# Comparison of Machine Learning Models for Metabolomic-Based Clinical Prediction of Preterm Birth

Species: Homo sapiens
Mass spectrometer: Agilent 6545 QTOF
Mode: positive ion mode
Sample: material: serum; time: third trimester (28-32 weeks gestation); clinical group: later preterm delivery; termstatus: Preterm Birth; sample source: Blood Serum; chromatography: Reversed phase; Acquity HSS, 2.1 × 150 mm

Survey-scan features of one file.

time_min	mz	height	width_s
3.61	88.509	3.3e2	9
3.62	154.084	1.2e3	3
3.62	239.089	1.2e3	4
3.62	225.073	6.2e2	7
3.62	223.093	4.4e2	4
3.62	478.250	3.3e2	4
3.62	259.151	3.1e2	2
3.63	214.087	6.3e2	3
3.63	91.006	3.9e2	30
3.63	183.063	1.5e3	4
3.63	217.103	4.8e2	5
3.64	189.123	7.1e2	3
3.64	215.089	6.4e2	3
3.65	69.495	2.7e2	2
3.66	184.003	4.5e2	62
3.66	131.001	3.6e2	2
3.66	164.920	2.2e2	2
3.67	97.036	1.4e3	4
3.67	185.105	4.3e2	4
3.67	249.156	7.6e2	2
3.67	171.099	7.1e2	4
3.67	413.214	3.1e2	2
3.67	122.097	2.9e2	7
3.68	198.044	7.0e2	3
3.68	234.110	5.2e2	3
3.68	253.104	4.0e2	6
3.68	257.099	3.8e2	4
3.68	219.084	3.4e2	2
3.69	213.073	2.4e2	2
3.69	255.169	9.4e2	3
3.69	404.214	3.7e2	12
3.70	344.157	6.1e2	3
3.70	184.097	5.4e2	2
3.70	192.941	2.8e2	3
3.71	243.120	3.3e2	2
3.71	287.160	8.0e2	6
3.72	242.033	7.1e2	2
3.72	434.224	2.8e2	4
3.73	142.054	8.2e2	2
3.73	160.064	5.7e2	2
3.73	114.055	5.4e2	4
3.73	136.047	5.4e2	3
3.73	109.517	4.1e2	2
3.73	131.551	3.6e2	2
3.73	127.041	3.4e2	2
3.73	200.164	1.2e3	3
3.73	102.033	8.7e2	4
3.73	180.578	7.4e2	2
3.73	122.545	5.4e2	2
3.73	90.022	4.2e2	3
3.73	297.093	2.9e2	2
3.74	110.536	1.2e3	3
3.74	169.086	1.0e3	3
3.74	130.030	9.1e2	3
3.74	151.075	6.6e2	4
3.74	205.106	4.9e2	6
3.74	231.060	3.9e2	1
3.74	207.063	3.7e2	10
3.74	249.070	9.7e2	3
3.74	271.052	3.2e2	2
3.75	187.096	6.2e2	5
3.75	142.544	4.4e2	5
3.75	193.094	3.3e2	2
3.75	243.054	4.8e2	5
3.75	252.134	3.2e2	2
3.75	589.318	2.9e2	1
3.76	131.002	3.6e2	6
3.76	249.156	3.5e2	2
3.77	166.085	3.1e2	3
3.77	372.187	2.9e2	3
3.77	159.112	1.1e3	3
3.77	330.178	5.6e2	3
3.78	140.107	6.2e2	4
3.78	245.099	4.7e2	5
3.78	144.984	3.2e2	11
3.78	233.125	1.4e3	3
3.78	185.079	8.1e2	4
3.79	343.030	1.0e3	3
3.79	319.135	8.0e2	3
3.79	267.120	4.7e2	9
3.79	88.509	2.8e2	3
3.79	237.109	8.5e2	4
3.80	190.084	9.4e2	3
3.80	130.007	3.1e2	3
3.80	430.229	7.2e2	11
3.80	133.539	7.2e2	6
3.80	226.112	4.8e2	9
3.80	943.989	3.8e2	20
3.80	388.182	2.8e2	2
3.81	171.112	9.8e2	4
3.82	205.084	1.5e3	3
3.82	528.285	5.6e2	11
3.82	144.102	4.8e2	2
3.82	125.107	3.7e2	3
3.82	221.078	1.1e3	3
3.82	102.091	6.8e2	3
3.82	193.084	6.4e2	5
3.82	545.292	4.6e2	11
3.83	178.084	1.4e3	3
3.83	158.154	5.7e2	3
